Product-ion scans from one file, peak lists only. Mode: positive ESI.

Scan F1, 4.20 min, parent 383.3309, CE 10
mass/charge  int (%)
383.3306     100
203.0525     3
360.2486     1

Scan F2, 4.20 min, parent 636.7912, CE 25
mass/charge  int (%)
636.7906     100
529.7428     41
352.1604     29
530.2443     18
628.2805     17
110.0695     14
627.7856     13
439.1928     11
492.2194     8
520.7375     8

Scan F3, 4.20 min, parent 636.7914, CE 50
mass/charge  int (%)
110.0695     100
70.0632      7
216.0964     5
187.1061     5
83.0585      5
334.1497     4
225.0967     4
112.0851     4
284.1340     4
72.0789      4

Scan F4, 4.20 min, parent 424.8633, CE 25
mass/charge  int (%)
133.0599     100
352.1612     77
110.0704     65
309.1444     58
129.0650     58
318.1497     47
420.2025     38
101.0700     34
301.1616     34
115.0857     28

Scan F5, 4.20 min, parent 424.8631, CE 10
mass/charge  int (%)
424.8628     100
355.1662     32
418.8593     25
318.1494     19
419.1932     17
355.6676     11
383.6772     9
341.1687     6
346.1608     4
283.1322     3

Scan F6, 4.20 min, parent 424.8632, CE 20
mass/charge  int (%)
318.1495     100
309.1442     70
133.0594     62
341.1690     45
355.1665     38
129.0645     36
306.1519     31
418.8597     24
384.0599     23
420.2021     23

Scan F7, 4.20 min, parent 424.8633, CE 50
mass/charge  int (%)
110.0699     100
70.0636      21
227.1129     14
115.0853     14
352.1611     13
112.0856     13
334.1505     11
225.0973     11
301.1613     9
145.0595     9

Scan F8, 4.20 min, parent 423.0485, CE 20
mass/charge  int (%)
224.0000     100
382.0217     20
225.0032     6
266.0107     5
400.0323     5

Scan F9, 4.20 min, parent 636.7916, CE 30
mass/charge  int (%)
110.0689     100
352.1602     78
529.7427     64
520.7376     33
636.7908     31
225.0964     28
530.2443     26
334.1494     25
521.2347     22
439.1923     21

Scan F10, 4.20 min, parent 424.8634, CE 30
mass/charge  int (%)
110.0699     100
352.1611     76
133.0595     57
301.1613     37
129.0645     30
353.1570     27
284.1346     27
334.1503     26
115.0852     23
225.0973     22

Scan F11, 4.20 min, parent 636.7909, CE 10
mass/charge  int (%)
636.7903     100
636.2946     1

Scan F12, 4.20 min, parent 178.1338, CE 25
mass/charge  int (%)
178.1339     100

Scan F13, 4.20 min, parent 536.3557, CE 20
mass/charge  int (%)
536.3556     100

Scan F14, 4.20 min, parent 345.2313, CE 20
mass/charge  int (%)
251.1734     100
345.2314     77
336.2260     69
172.0969     49
314.7049     35
154.0863     21
336.7283     20
269.1733     14
135.1128     12
171.1128     12

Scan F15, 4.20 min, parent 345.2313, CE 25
mass/charge  int (%)
251.1734     100
172.0968     45
154.0862     42
269.1734     21
336.2261     20
135.1128     17
171.1128     15
184.1206     14
118.0862     10
314.7050     10

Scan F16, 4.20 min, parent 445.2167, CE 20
mass/charge  int (%)
90.0551      100
147.0765     90
129.1024     86
86.0967      79
319.1248     30
201.0871     24
183.0765     21
173.0922     21
242.1863     16
296.1606     15

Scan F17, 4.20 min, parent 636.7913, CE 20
mass/charge  int (%)
636.7906     100
529.7427     7
628.2803     6
352.1601     4
627.7855     3
530.2440     3
628.7801     2
579.2768     2
439.1927     2
570.7645     2

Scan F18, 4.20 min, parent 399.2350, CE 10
mass/charge  int (%)
399.2348     100
399.3246     1

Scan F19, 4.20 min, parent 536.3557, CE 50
mass/charge  int (%)
153.1023     100
154.0862     51
196.1445     19
171.1129     12
195.1606     10
197.1286     10
536.3561     8
366.2499     6
213.1711     5

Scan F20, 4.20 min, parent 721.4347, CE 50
mass/charge  int (%)
154.0863     100
197.1285     63
172.0969     46
110.0966     22
270.1810     12
118.0864     10
126.0914     5
135.1128     4

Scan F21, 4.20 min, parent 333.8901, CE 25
mass/charge  int (%)
154.0862     100
172.0968     61
265.1813     34
222.8268     34
171.1128     30
215.1389     29
320.7287     24
206.1434     24
184.1206     23
285.8665     22

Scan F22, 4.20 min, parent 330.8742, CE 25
mass/charge  int (%)
172.0968     100
154.0862     92
197.1284     51
288.1916     42
221.1391     17
270.1810     17
245.1492     13
230.1441     13
184.1205     12
313.2732     10

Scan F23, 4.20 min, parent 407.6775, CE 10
mass/charge  int (%)
407.6777     100
398.6728     1
399.1698     1

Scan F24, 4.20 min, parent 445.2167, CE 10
mass/charge  int (%)
445.2163     100
436.2112     32
424.2552     17
319.1248     14
436.7125     13
129.1024     12
296.1604     12
147.0765     12
90.0552      12
427.2060     7

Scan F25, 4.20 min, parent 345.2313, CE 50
mass/charge  int (%)
154.0863     100
196.1445     24
118.0863     21
184.1206     16
197.1285     14
153.1023     12
171.1128     8
155.0895     7
82.0652      7
110.0601     6

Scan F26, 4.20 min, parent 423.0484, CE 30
mass/charge  int (%)
224.0003     100
134.0600     7
266.0111     7
225.0034     5

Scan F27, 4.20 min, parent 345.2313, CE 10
mass/charge  int (%)
345.2313     100
336.2263     7
336.7282     2
314.7049     2
251.1734     1
172.0969     1
315.2070     1

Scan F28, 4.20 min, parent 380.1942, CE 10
mass/charge  int (%)
380.1944     100
346.8731     1

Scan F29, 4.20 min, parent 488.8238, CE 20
mass/charge  int (%)
488.8238     100
215.1390     5
421.7710     4
385.2447     4
306.2022     2
135.1126     2
476.3079     1
172.0966     1
422.2719     1
479.8195     1

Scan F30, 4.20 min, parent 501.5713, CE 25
mass/charge  int (%)
501.5710     100
495.8999     28
495.5676     27
110.0694     21
492.2393     19
492.5738     13
496.2333     12
463.8760     8
464.2100     6
486.2359     6

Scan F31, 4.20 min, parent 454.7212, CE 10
mass/charge  int (%)
454.7209     100
413.2653     1
450.2185     1
308.1578     1

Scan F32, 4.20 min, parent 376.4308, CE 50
mass/charge  int (%)
110.0700     100
84.0430      23
214.1065     22
188.0697     20
86.0951      18
226.8927     11
167.0918     10
195.0867     9
72.0793      8
154.0851     8

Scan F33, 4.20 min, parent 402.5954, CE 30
mass/charge  int (%)
172.0968     100
154.0862     79
102.0914     39
197.1284     32
256.1837     28
288.1918     26
263.1602     15
270.1812     14
342.2024     13
215.1390     12

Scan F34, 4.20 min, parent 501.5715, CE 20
mass/charge  int (%)
501.5711     100
495.9008     10
495.5676     9
492.2392     5
496.2332     4
492.5735     3
485.3475     2
110.0691     1
496.5674     1
492.9069     1

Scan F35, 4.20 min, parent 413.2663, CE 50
mass/charge  int (%)
58.0653      100
120.0809     19
84.0809      13
84.0446      9
59.0687      6
129.1023     6

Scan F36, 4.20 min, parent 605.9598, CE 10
mass/charge  int (%)
605.9585     100
606.2929     93
605.4879     2
605.2894     1
605.5464     1
605.6038     1

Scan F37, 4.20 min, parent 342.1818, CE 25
mass/charge  int (%)
84.0432      100
136.0747     89
129.1012     31
86.0952      28
302.1947     28
133.0598     23
195.0756     17
87.0541      15
74.0588      15
102.0538     14

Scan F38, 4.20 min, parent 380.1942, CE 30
mass/charge  int (%)
380.1944     100
172.0968     85
154.0863     53
316.1704     29
263.1603     14
197.1284     13
288.1916     11
249.1178     8
295.1508     8
301.1069     7

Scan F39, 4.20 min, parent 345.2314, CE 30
mass/charge  int (%)
154.0863     100
251.1735     76
184.1207     52
172.0969     49
118.0863     31
135.1128     28
171.1128     23
269.1735     21
166.1207     15
214.1551     11

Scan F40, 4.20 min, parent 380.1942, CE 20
mass/charge  int (%)
380.1942     100
172.0968     6
316.1702     2
154.0863     2
215.1388     1
287.2369     1
263.1598     1
288.1920     1
361.2448     1
197.1283     1

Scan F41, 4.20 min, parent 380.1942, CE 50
mass/charge  int (%)
154.0862     100
172.0968     28
197.1285     18
118.0863     13
344.1491     10
155.0897     8
249.1178     7
185.0940     7
110.0965     7
82.0652      6

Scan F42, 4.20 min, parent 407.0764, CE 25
mass/charge  int (%)
278.0334     100
208.0279     84
226.0384     80
306.0284     60
250.0385     37
304.0491     20
324.0389     19
262.0385     17
296.0440     17
384.0602     10

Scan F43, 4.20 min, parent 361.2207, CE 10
mass/charge  int (%)
361.2208     100
172.0967     2
263.1601     1

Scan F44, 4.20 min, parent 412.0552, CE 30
mass/charge  int (%)
278.0332     100
226.0382     91
208.0276     86
250.0383     40
306.0282     37
296.0439     20
304.0489     17
262.0384     17
324.0387     13
268.0489     9

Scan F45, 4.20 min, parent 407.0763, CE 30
mass/charge  int (%)
226.0383     100
278.0333     99
208.0277     93
250.0384     42
306.0283     28
296.0439     19
262.0384     17
304.0490     14
268.0490     9
324.0389     8

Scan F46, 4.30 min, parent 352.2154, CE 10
mass/charge  int (%)
352.2155     100
172.0968     2
328.9486     1

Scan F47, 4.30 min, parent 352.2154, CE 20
mass/charge  int (%)
352.2154     100
172.0968     56
245.1496     12
154.0863     9
263.1602     8
288.1918     6
197.1285     5
343.2101     4
173.1002     4
288.6837     4

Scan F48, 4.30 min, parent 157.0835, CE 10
mass/charge  int (%)
157.0835     100
115.9641     3
97.9913      2
133.9744     2
116.0019     1
56.9647      1
112.9762     1

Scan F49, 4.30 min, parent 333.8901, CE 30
mass/charge  int (%)
154.0862     100
172.0968     47
197.1284     23
184.1206     23
215.1390     19
196.1444     18
171.1128     17
214.1549     14
257.1972     9
155.0896     8

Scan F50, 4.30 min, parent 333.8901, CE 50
mass/charge  int (%)
154.0862     100
197.1285     26
196.1445     22
153.1022     14
171.1128     13
172.0968     10
110.0965     9
155.0895     8
126.0914     6
184.1205     6

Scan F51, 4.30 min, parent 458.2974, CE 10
mass/charge  int (%)
458.2973     100
457.8033     1

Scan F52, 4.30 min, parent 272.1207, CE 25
mass/charge  int (%)
144.0655     100
70.0288      83
188.0706     71
130.0651     69
110.0713     32
231.1240     26
129.1022     25
159.0917     22
170.0600     20
100.0393     16

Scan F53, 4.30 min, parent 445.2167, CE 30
mass/charge  int (%)
90.0551      100
129.1024     87
86.0967      77
147.0765     73
84.0810      52
173.0922     31
155.0816     24
102.0551     19
183.0765     15
341.1092     15

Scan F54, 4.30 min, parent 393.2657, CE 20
mass/charge  int (%)
393.2659     100
384.2605     47
299.2076     34
172.0968     26
362.7394     22
384.7618     17
299.7093     9
171.1128     9
154.0863     8
363.2410     8

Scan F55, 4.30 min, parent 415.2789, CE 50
mass/charge  int (%)
154.0863     100
197.1285     24
196.1445     17
171.1128     16
153.1024     12
172.0968     9
155.0895     7
215.1391     7
110.0965     7
214.1551     5

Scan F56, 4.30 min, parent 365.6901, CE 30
mass/charge  int (%)
187.1441     100
175.1189     60
208.0281     39
86.0964      32
74.0600      30
70.0651      25
101.0709     24
278.0335     16
226.0387     11
84.0443      10

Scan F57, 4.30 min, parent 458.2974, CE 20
mass/charge  int (%)
458.2972     100
197.1283     2
288.1916     2
154.0862     1
449.2920     1
172.0966     1
412.7659     1
215.1387     1
398.1488     1
413.2674     1

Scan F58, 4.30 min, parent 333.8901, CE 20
mass/charge  int (%)
285.8664     100
265.1812     51
154.0862     43
172.0968     41
327.8868     31
333.8898     25
171.1128     23
215.1389     23
286.2006     21
320.7287     20

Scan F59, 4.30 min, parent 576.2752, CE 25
mass/charge  int (%)
576.2750     100
463.1911     12
374.1437     5
464.1943     1
276.1431     1
445.1812     1
340.1481     1

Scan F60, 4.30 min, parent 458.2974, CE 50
mass/charge  int (%)
154.0862     100
197.1285     38
110.0965     11
196.1445     11
171.1128     10
172.0968     9
118.0862     9
153.1022     7
155.0895     7
270.1812     7

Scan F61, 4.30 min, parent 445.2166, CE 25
mass/charge  int (%)
90.0551      100
147.0765     81
86.0966      77
129.1024     76
84.0810      29
173.0922     28
155.0816     19
183.0765     19
201.0870     18
341.1091     14

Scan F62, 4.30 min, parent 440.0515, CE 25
mass/charge  int (%)
265.0032     100
291.0189     50
224.0005     34
278.0111     24
292.9981     11
241.0031     9
294.0061     9
381.0138     8
225.0082     8
266.0074     8

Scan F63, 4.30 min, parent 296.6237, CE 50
mass/charge  int (%)
86.0966      100
110.0714     95
211.0503     36
292.1082     29
265.0973     28
164.1183     17
166.0289     16
168.0446     15
85.0286      14
56.9650      12

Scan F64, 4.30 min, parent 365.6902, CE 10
mass/charge  int (%)
187.1440     100
365.6899     83
215.1389     71
330.1657     18
306.0284     17
188.1475     8
278.0335     7
208.0280     7
216.1425     6
74.0600      6

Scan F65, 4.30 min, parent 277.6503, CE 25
mass/charge  int (%)
86.0966      100
110.0714     58
209.1397     19
132.1020     17
237.1347     14

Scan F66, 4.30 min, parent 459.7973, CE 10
mass/charge  int (%)
459.7972     100
458.7974     1
459.2957     1
459.2851     1

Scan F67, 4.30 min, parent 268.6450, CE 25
mass/charge  int (%)
86.0966      100
110.0714     57
136.0618     30
209.1398     24
237.1345     20
157.0624     16
120.0808     10
156.0267     9
95.0857      8
96.0445      7

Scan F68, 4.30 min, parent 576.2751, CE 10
mass/charge  int (%)
576.2748     100
575.5043     2
576.5709     1

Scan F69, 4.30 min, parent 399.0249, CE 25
mass/charge  int (%)
265.0033     100
224.0005     66
225.0085     25
278.0111     25
292.9982     23
241.0033     19
294.0059     12
266.0077     11
222.9927     11
277.0033     9

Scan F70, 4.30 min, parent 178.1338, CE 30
mass/charge  int (%)
178.1339     100
137.1073     1
131.9742     1

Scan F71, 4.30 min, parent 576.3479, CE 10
mass/charge  int (%)
576.3474     100
576.5708     3
575.5056     2
576.5058     1
575.2719     1

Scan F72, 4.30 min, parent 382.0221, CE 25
mass/charge  int (%)
224.0002     100
134.0597     10
266.0108     9
278.0108     6
225.0049     5
265.0029     5

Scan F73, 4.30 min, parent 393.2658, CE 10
mass/charge  int (%)
393.2659     100
384.2609     2
384.7620     1
362.7400     1

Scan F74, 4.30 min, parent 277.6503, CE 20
mass/charge  int (%)
86.0966      100
110.0715     46
132.1021     22
237.1347     11
209.1398     11

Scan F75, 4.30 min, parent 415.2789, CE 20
mass/charge  int (%)
415.2790     100
406.2738     11
384.7526     6
172.0968     6
215.1390     6
321.2208     6
406.7733     5
385.2490     3
232.1656     3
154.0863     3

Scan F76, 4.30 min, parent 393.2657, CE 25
mass/charge  int (%)
299.2076     100
172.0967     72
384.2605     56
154.0862     51
171.1128     34
393.2661     31
299.7092     28
214.1550     24
362.7395     19
384.7620     18

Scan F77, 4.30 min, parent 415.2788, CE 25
mass/charge  int (%)
415.2788     100
321.2207     55
172.0968     51
215.1390     41
154.0862     40
406.2736     35
171.1127     23
384.7526     22
406.7727     18
232.1655     17

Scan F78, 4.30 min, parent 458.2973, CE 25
mass/charge  int (%)
458.2972     100
197.1284     12
154.0862     11
288.1917     10
412.7656     8
449.2918     4
172.0968     4
413.2669     3
386.2292     3
379.2549     3

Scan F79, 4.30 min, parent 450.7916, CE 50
mass/charge  int (%)
154.0862     100
102.0913     28
172.0968     24
197.1284     21
58.0652      8
196.1444     8
155.0894     8
171.1128     7
110.0964     6
153.1022     5

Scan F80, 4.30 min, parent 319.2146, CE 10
mass/charge  int (%)
319.2142     100
313.2112     58
270.8568     45
271.1912     21
300.8347     17
296.8634     15
295.8832     13
313.8766     10
278.8527     8
265.1810     8

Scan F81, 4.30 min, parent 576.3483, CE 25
mass/charge  int (%)
576.3477     100
80.9453      2
558.5598     1

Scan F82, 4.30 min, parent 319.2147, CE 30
mass/charge  int (%)
154.0862     100
184.1206     49
197.1283     34
196.1443     25
172.0967     24
272.8672     22
171.1128     17
300.8346     17
214.1549     16
198.8958     13

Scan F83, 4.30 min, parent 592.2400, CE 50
mass/charge  int (%)
336.1343     100
318.1237     83
292.1081     77
310.1187     76
110.0716     62
209.1398     46
433.1505     46
211.0503     28
277.1074     23
265.0974     20

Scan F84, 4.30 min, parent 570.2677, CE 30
mass/charge  int (%)
173.1287     100
201.1236     18
129.1025     17
173.0922     14
145.0974     12
174.1319     9
101.0712     8
74.0604      7
72.0812      7
186.1239     7

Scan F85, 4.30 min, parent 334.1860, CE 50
mass/charge  int (%)
166.1228     100
121.0399     66
110.0715     61
82.0528      49
83.0606      42
219.1241     39
154.1228     39
97.0287      33
95.0858      29
196.1334     29

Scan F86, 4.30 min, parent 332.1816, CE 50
mass/charge  int (%)
154.0863     100
100.0393     67
144.0655     43
144.1019     36
88.0393      29
56.0495      26
82.0652      17
126.0914     15
110.0601     14
62.0601      12

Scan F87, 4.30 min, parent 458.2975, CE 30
mass/charge  int (%)
458.2972     100
154.0861     88
197.1284     76
288.1918     47
412.7655     26
270.1812     20
172.0967     19
314.7048     15
379.2549     15
269.1732     14

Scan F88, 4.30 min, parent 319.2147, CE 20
mass/charge  int (%)
265.1812     100
270.8569     31
184.1206     26
154.0863     22
300.8347     21
296.8633     17
271.1912     16
172.0969     15
272.8673     14
265.8501     10

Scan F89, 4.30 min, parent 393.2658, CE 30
mass/charge  int (%)
154.0862     100
299.2077     61
172.0968     60
171.1128     40
214.1551     28
384.2605     26
196.1445     26
290.6932     24
290.2025     21
299.7093     18

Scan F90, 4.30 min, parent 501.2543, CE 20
mass/charge  int (%)
201.0871     100
431.2357     49
173.0922     33
242.1499     27
86.0967      26
147.0765     24
314.1713     23
303.1774     15
401.2138     15
501.2577     14

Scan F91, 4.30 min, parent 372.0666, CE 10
mass/charge  int (%)
372.0664     100
152.0700     1
310.0662     1
349.0118     1

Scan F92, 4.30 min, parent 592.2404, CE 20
mass/charge  int (%)
592.2402     100
574.2285     2
461.1451     1
494.2405     1

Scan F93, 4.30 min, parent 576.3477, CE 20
mass/charge  int (%)
576.3477     100
80.9453      2

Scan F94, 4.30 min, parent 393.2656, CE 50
mass/charge  int (%)
154.0863     100
196.1445     32
171.1128     19
153.1023     18
197.1285     16
155.0895     7
214.1551     7
172.0969     6
184.1206     6
110.0965     5

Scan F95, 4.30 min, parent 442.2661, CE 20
mass/charge  int (%)
442.2657     100
342.2020     21
171.1127     9
172.0967     7
424.2553     7
393.7176     6
127.0866     6
154.0861     4
215.1389     4
254.1496     4

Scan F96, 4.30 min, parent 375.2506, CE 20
mass/charge  int (%)
375.2504     100
335.1668     6
264.8723     4
282.8825     3
333.9676     3
80.9464      3
333.8515     2
334.1578     2
214.1064     2
310.8988     2

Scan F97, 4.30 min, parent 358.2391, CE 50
mass/charge  int (%)
154.0863     100
197.1284     30
172.0967     10
110.0965     9
215.1390     8
155.0895     7
126.0913     6
100.0756     6
82.0652      6
110.0601     6

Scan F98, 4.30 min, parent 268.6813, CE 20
mass/charge  int (%)
205.1497     100
196.1445     23
260.1662     8
154.0862     7
197.1380     6
251.2002     5

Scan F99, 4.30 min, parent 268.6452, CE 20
mass/charge  int (%)
86.0966      100
110.0715     43
136.0620     39
157.0625     20
237.1347     17
245.0340     13
209.1399     11
188.1046     10
195.1229     10
245.0473     8

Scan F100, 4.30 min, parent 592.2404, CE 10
mass/charge  int (%)
592.2398     100
413.2663     1

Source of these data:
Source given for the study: Homo sapiens
Dataset: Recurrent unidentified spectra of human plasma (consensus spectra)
